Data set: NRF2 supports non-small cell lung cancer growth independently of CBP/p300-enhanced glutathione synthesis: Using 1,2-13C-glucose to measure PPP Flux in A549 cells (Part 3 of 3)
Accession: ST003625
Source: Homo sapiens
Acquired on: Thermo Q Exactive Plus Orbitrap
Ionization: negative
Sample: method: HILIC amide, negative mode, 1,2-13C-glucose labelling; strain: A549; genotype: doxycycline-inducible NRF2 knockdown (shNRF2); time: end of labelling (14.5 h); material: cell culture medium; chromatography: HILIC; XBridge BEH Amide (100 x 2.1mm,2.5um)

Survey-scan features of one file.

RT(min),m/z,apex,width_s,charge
3.71,292.891,9.2e4,5,-
3.72,143.990,2.6e5,16,-
3.72,125.899,2.2e5,2,-
3.72,219.007,2.1e5,48,-
3.72,418.057,1.4e5,9,-
3.72,355.065,1.3e5,9,-
3.72,102.055,9.2e4,3,-
3.72,366.993,7.6e4,3,-
3.72,421.076,6.8e4,2,-
3.72,173.045,7.6e5,6,1
3.72,233.924,7.8e4,10,-
3.73,142.019,1.3e6,35,-
3.73,141.022,2.4e5,25,-
3.73,188.056,2.0e5,5,-
3.73,159.065,2.7e5,6,-
3.73,140.962,2.3e5,3,-
3.73,61.972,2.0e5,3,-
3.73,186.050,7.0e4,3,-
3.74,141.019,3.7e5,2,-
3.74,141.022,2.2e5,2,-
3.74,197.008,9.0e4,8,-
3.74,185.046,1.4e5,4,-
3.74,174.961,9.1e4,18,-
3.74,175.060,7.3e4,11,-
3.74,145.086,7.1e4,15,-
3.75,158.911,1.4e6,96,-
3.75,381.009,2.8e5,21,-
3.75,387.026,1.1e5,9,-
3.75,125.899,1.8e5,1,-
3.75,254.961,9.3e4,32,-
3.75,301.035,8.6e4,11,-
3.75,110.023,8.5e4,9,-
3.75,185.081,6.9e4,9,-
3.75,117.018,1.0e6,2,-
3.75,305.023,2.3e5,18,-
3.75,142.040,7.0e4,15,-
3.76,62.003,2.2e5,7,-
3.76,61.989,1.4e5,2,-
3.76,187.053,8.4e4,4,-
3.76,186.040,7.9e4,6,-
3.76,141.070,2.4e5,6,-
3.76,234.976,9.3e4,16,-
3.77,125.899,1.9e5,4,-
3.77,152.985,8.3e4,2,-
3.77,155.946,7.1e4,10,-
3.78,135.970,4.8e5,34,-
3.78,241.181,1.1e5,10,-
3.78,223.019,6.4e5,37,1
3.78,187.060,1.4e5,7,-
3.78,283.028,1.2e5,16,-
3.78,82.028,2.1e5,67,-
3.79,420.072,2.7e5,11,1
3.79,141.010,2.3e5,5,-
3.79,227.165,1.1e5,64,-
3.79,154.994,7.3e4,5,-
3.79,147.945,2.3e5,27,-
3.79,96.968,1.6e5,10,-
3.80,171.957,7.1e4,32,-
3.80,116.971,1.0e5,7,-
3.80,321.064,9.8e4,10,-
3.80,255.196,7.9e4,3,-
3.81,121.029,4.2e5,2,-
3.81,344.049,1.7e6,6,-
3.81,416.581,8.9e4,6,-
3.82,73.028,1.5e6,1,-
3.82,145.049,1.0e6,7,-
3.82,146.907,1.6e5,3,-
3.82,214.987,7.4e4,3,-
3.82,125.899,2.4e5,4,-
3.82,345.051,2.4e5,6,-
3.82,140.961,2.2e5,8,-
3.82,216.944,1.3e5,3,-
3.82,201.042,1.1e5,5,-
3.82,216.899,7.2e4,11,-
3.83,99.007,7.5e5,3,-
3.83,223.037,7.2e5,12,-
3.83,290.984,7.8e4,3,-
3.83,199.022,7.7e4,3,-
3.83,201.996,2.4e5,3,-
3.83,179.047,1.1e5,5,-
3.83,94.029,7.4e4,14,-
3.84,115.002,3.0e5,17,-
3.84,248.846,1.8e5,9,-
3.84,328.071,1.4e5,5,-
3.84,161.045,3.8e5,7,-
3.84,299.056,3.2e5,6,-
3.84,172.108,1.9e5,1,-
3.84,369.097,1.4e5,5,-
3.84,175.060,9.5e4,4,-
3.84,146.053,7.9e4,6,-
3.84,284.920,7.5e4,6,-
3.84,211.097,6.9e4,3,-
3.85,298.102,8.5e5,3,1
3.85,398.123,3.8e5,4,1
3.85,374.088,3.5e5,2,-
3.85,119.025,3.3e5,3,-
3.85,425.123,3.0e5,3,-
3.85,134.893,2.4e5,5,-
3.85,380.105,1.8e5,3,-
3.85,327.086,1.5e5,3,-
3.85,238.081,1.4e5,2,-
3.85,354.086,1.3e5,5,-
3.85,95.980,1.2e5,2,-
3.85,145.061,1.1e5,2,-
3.85,187.024,9.5e4,4,-
3.85,303.013,8.3e4,4,-
3.85,176.842,7.9e4,9,-
3.85,199.097,7.3e4,7,-
3.85,309.171,7.3e4,6,-
3.85,136.891,7.3e4,7,-
3.85,173.117,6.8e4,27,-
3.85,301.076,1.5e6,3,1
3.85,279.094,1.3e6,2,1
3.85,433.205,5.7e5,2,1
3.85,154.098,5.2e5,2,-
3.85,455.187,3.0e5,2,-
3.85,247.990,2.0e5,18,-
3.85,432.111,1.8e5,2,-
3.85,159.029,1.5e5,6,-
3.85,456.091,1.2e5,3,-
3.85,484.142,1.0e5,1,-
3.85,469.160,7.5e4,4,-
3.85,355.081,7.3e4,5,-
3.85,137.026,7.1e4,12,-
3.86,316.024,7.3e5,2,1
3.86,390.064,4.5e5,2,1
3.86,217.096,4.4e5,2,-
3.86,198.088,4.3e5,2,-
3.86,172.108,3.2e5,2,-
3.86,141.069,1.6e5,2,-
3.86,100.003,1.2e5,4,-
3.86,402.100,9.7e4,2,-
3.86,98.966,7.1e4,14,-
3.86,302.055,2.1e5,5,-
3.86,401.078,1.4e5,7,-
3.86,127.050,9.8e4,5,-
3.86,468.041,8.2e4,2,-
3.86,266.046,7.1e4,12,-
3.86,131.034,6.6e5,3,-
3.86,103.002,5.9e5,14,-
3.86,101.023,2.7e5,36,-
3.86,189.050,2.3e5,5,-
3.86,208.028,1.7e5,3,-
3.86,203.055,1.0e5,3,-
3.86,252.978,7.6e4,3,-
3.87,433.068,1.3e6,6,1
3.87,330.032,5.3e5,5,1
3.87,348.042,2.3e5,5,-
3.87,241.050,1.3e5,6,-
3.87,426.126,7.0e4,2,-
3.87,285.040,1.6e6,6,1
3.87,310.036,1.1e6,23,1
3.87,278.000,7.3e5,8,-
3.87,272.883,6.1e5,32,-
3.87,125.042,3.7e5,49,-
3.87,60.019,2.4e5,2,-
3.87,60.001,1.8e5,8,-
3.87,125.899,1.3e5,1,-
3.87,380.159,1.0e5,2,-
3.88,130.991,2.0e5,16,-
3.88,121.040,1.4e5,3,-
3.88,355.978,9.6e4,9,-
3.88,298.060,8.6e4,7,-
3.89,129.055,4.9e5,96,-
3.89,217.038,1.5e5,4,-
3.89,211.170,7.9e4,3,-
3.89,186.040,6.9e4,2,-
3.89,435.084,2.5e5,6,-
3.89,192.911,1.9e5,33,-
3.89,208.032,1.7e5,4,-
3.89,170.042,1.0e5,4,-
3.89,90.046,1.0e5,4,-
3.89,147.962,7.1e4,7,-
3.90,130.050,9.9e4,7,-
3.90,248.990,8.7e4,3,-
3.90,234.975,8.4e4,21,-
3.90,217.105,7.1e4,6,-
3.90,160.910,1.2e6,91,-
3.90,117.927,9.1e5,15,-
3.90,169.876,3.3e5,24,-
3.90,141.010,2.0e5,4,-
3.90,125.899,1.6e5,2,-
3.90,119.946,1.2e5,10,-
3.90,216.992,1.0e5,23,-
3.90,447.083,1.0e6,12,-
3.90,366.548,9.5e4,7,-
3.90,154.994,8.8e4,3,-
3.91,117.018,1.6e6,2,-
3.91,387.026,1.1e5,14,-
3.92,94.979,7.5e5,20,-
3.92,116.933,2.4e5,1,-
3.92,141.070,2.0e5,4,-
3.92,174.040,1.8e5,2,-
3.92,249.100,1.6e5,4,-
3.92,99.924,1.4e5,8,-
3.92,449.062,1.0e5,5,-
3.92,61.032,7.4e4,5,-
3.92,334.063,7.4e4,7,-
3.92,138.970,3.9e5,2,-
3.92,448.087,2.8e5,12,1
3.92,273.883,1.4e5,16,-
3.93,223.539,2.3e5,7,-
3.93,233.978,9.5e4,21,-
3.93,391.908,9.5e4,15,1
3.94,125.899,2.2e5,5,-
3.94,141.022,2.0e5,22,-
3.94,248.847,1.6e5,7,-
3.94,333.562,1.4e5,4,-
3.94,401.130,9.4e4,2,-
3.95,356.058,7.2e5,7,-
3.95,140.962,1.9e5,3,-
3.95,404.104,1.5e5,2,-
3.95,341.109,8.7e4,2,-
3.95,116.971,8.4e4,3,-
3.95,373.083,7.4e4,12,-
3.95,545.015,6.8e4,11,-
3.95,147.029,8.6e4,6,-
3.95,274.880,7.2e4,10,-
3.95,222.968,6.8e4,8,-
3.97,357.061,7.1e4,7,-
3.97,327.063,9.4e5,7,-
3.97,96.975,6.5e5,18,-
3.97,217.107,6.9e4,9,-
3.98,217.011,1.8e5,6,-
3.98,141.070,1.7e5,3,-
3.98,160.024,1.0e5,3,-
3.99,98.971,3.9e5,10,-
3.99,118.029,2.4e5,71,-
3.99,328.065,1.7e5,6,-
3.99,140.962,1.9e5,2,-
3.99,146.907,1.7e5,6,-
3.99,365.055,1.4e5,8,3
3.99,248.990,8.6e4,7,-
3.99,216.900,6.8e4,13,-
4.00,425.070,1.3e5,2,-
4.00,196.902,1.3e5,10,-
4.00,192.883,8.2e4,13,-
4.00,310.902,9.2e4,10,-
4.00,165.021,6.9e4,3,-
4.01,125.899,2.1e5,4,-
4.02,154.994,7.6e4,3,-
4.02,155.107,6.9e4,11,-
4.03,125.899,1.7e5,2,-
4.03,211.097,7.6e4,3,-
4.04,117.927,8.8e5,8,-
4.04,417.574,1.4e5,7,-
4.04,257.015,1.2e5,21,-
4.04,156.997,5.5e5,29,-
4.04,342.567,3.6e5,6,-
4.04,146.045,2.0e5,3,-
4.04,141.070,1.7e5,6,-
4.04,249.101,1.6e5,8,-
4.04,463.012,1.5e5,14,-
4.04,74.023,1.3e5,5,-
4.04,277.713,1.1e5,2,-
4.04,151.062,1.1e5,10,-
4.05,155.946,8.4e4,14,-
4.05,125.899,2.1e5,2,-
4.05,173.957,4.7e5,42,-
4.05,140.960,1.3e5,3,-
4.05,248.843,1.2e5,3,-
4.05,248.956,8.1e4,12,-
4.06,232.979,7.4e5,41,-
4.06,195.905,4.7e5,33,-
4.06,352.057,7.6e4,5,-
4.06,343.068,2.3e5,3,-
4.06,456.995,1.1e5,13,-
4.06,122.023,7.1e4,1,-
4.07,112.954,1.9e5,6,-
4.08,197.048,6.9e4,15,-
4.08,61.971,2.2e5,2,-
4.08,140.962,1.6e5,3,-
4.08,209.934,7.1e4,17,-
4.09,174.954,3.6e5,23,-
4.09,423.589,1.2e5,5,-
4.09,198.990,8.8e4,11,-
4.09,117.927,8.7e5,3,-
4.09,237.030,2.3e5,7,-
4.09,222.366,7.3e4,3,-
4.10,125.899,2.3e5,3,-
4.10,217.011,1.6e5,3,-
4.10,118.926,2.2e5,2,-
4.10,371.052,8.0e4,5,-
4.11,62.003,2.1e5,9,-
4.11,216.994,8.0e4,11,-
4.11,295.085,7.4e4,23,-
4.11,141.070,1.7e5,8,-
4.11,402.578,1.6e5,4,2
4.11,141.010,1.6e5,7,-
4.11,396.983,1.2e5,6,-
4.11,233.924,8.9e4,4,-
4.11,268.049,7.1e4,2,-
4.12,145.061,3.9e5,5,-
4.12,478.986,9.2e4,3,-
4.12,410.575,8.0e4,3,-
4.13,342.051,7.9e4,7,-
4.13,367.040,1.8e5,4,-
4.13,217.011,1.4e5,2,-
4.14,314.980,3.3e5,5,1
4.14,127.050,1.3e5,5,-
4.14,164.937,7.6e4,3,-
4.14,237.364,1.2e5,5,-
4.14,142.974,5.4e5,3,-
4.14,60.001,1.6e5,4,-
4.14,375.026,1.1e5,5,1
4.14,118.050,1.0e5,6,-
4.14,101.980,9.6e4,7,-
4.14,139.974,8.2e4,3,-
4.14,254.968,7.5e4,3,-
4.15,162.939,8.5e5,4,-
4.15,159.964,9.7e4,3,-
4.15,152.045,8.8e4,4,-
4.15,238.994,1.6e5,4,-
4.15,98.971,1.5e5,4,-
4.15,209.040,1.1e5,7,-
4.15,412.957,7.4e4,4,-
4.15,195.050,6.8e4,5,-
4.16,143.990,2.7e5,20,-
4.16,125.899,2.6e5,5,-
4.16,217.011,1.6e5,3,-
4.16,104.034,8.9e4,3,-
4.16,171.957,7.5e4,12,-
4.16,346.260,7.4e4,10,-
4.17,132.029,7.5e4,8,-
4.17,101.034,6.9e4,3,-
4.17,366.002,1.3e5,4,-
4.17,320.997,8.8e4,6,-
4.17,141.023,8.5e4,16,-
4.17,224.877,7.6e4,18,-
4.18,249.099,1.5e5,9,-
4.18,61.972,1.3e5,2,-
4.18,140.963,1.2e5,2,-
4.18,248.850,9.9e4,2,-
4.18,119.528,1.1e5,6,-
4.18,248.990,9.5e4,15,-
4.18,327.859,8.1e4,2,-
4.19,215.032,3.9e5,3,-
4.19,328.236,1.4e5,4,-
4.19,410.049,1.1e5,3,-
4.19,401.078,9.7e4,9,-
4.19,248.939,9.4e4,7,-
4.19,413.024,6.9e4,3,-
4.19,239.077,1.7e6,2,1
4.19,179.055,1.4e6,2,1
4.19,242.051,3.3e5,2,-
4.19,131.045,1.4e5,6,-
4.19,141.011,1.2e5,5,-
4.19,350.028,1.1e5,4,-
4.19,169.877,2.8e5,3,-
4.19,222.061,1.0e5,2,-
4.20,141.523,3.1e5,6,-
4.20,217.029,1.1e5,3,-
4.20,116.070,6.9e4,2,-
4.20,137.026,6.8e4,14,-
4.20,125.899,2.3e5,2,-
4.20,130.991,2.0e5,2,-
4.20,297.243,7.5e4,25,-
4.21,163.519,7.4e5,6,-
4.21,313.931,5.7e5,3,-
4.21,330.032,3.0e5,3,-
4.21,315.928,7.3e4,3,-
4.21,391.908,7.3e4,1,-
4.21,278.981,7.1e4,2,-
4.21,248.846,1.4e5,7,-
4.21,112.039,1.3e5,2,-
4.21,286.912,1.3e5,8,-
4.21,246.936,7.6e4,10,-
4.22,61.001,7.0e4,11,-
4.22,238.870,7.3e5,4,-
4.22,236.870,4.7e5,4,-
4.22,242.872,4.5e5,3,-
4.22,162.892,4.2e5,5,-
4.22,156.894,3.2e5,4,-
4.22,171.029,2.3e5,2,-
4.22,161.893,1.9e5,4,-
4.22,157.005,1.6e5,35,-
4.22,161.913,1.6e5,2,-
4.22,164.020,1.5e5,5,-
4.22,318.848,1.1e5,3,-
4.22,203.055,1.1e5,3,-
4.22,187.024,9.8e4,3,-
4.22,410.575,8.9e4,5,-
4.22,154.938,7.0e4,16,-
4.23,195.905,1.7e6,2,1
4.23,417.073,1.3e6,3,1
4.23,236.953,1.1e6,4,-
4.23,240.870,1.1e6,3,-
4.23,175.024,9.9e5,1,-
4.23,424.081,9.4e5,5,2
4.23,311.020,9.3e5,3,1
4.23,419.089,9.0e5,2,1
4.23,237.871,7.4e5,3,-
4.23,234.872,7.1e5,3,-
4.23,427.971,5.4e5,1,-
4.23,240.066,5.2e5,2,1
4.23,239.871,4.1e5,4,-
4.23,196.902,4.0e5,2,-
4.23,95.951,3.9e5,3,-
4.23,213.481,3.6e5,1,2
4.23,254.949,3.5e5,3,-
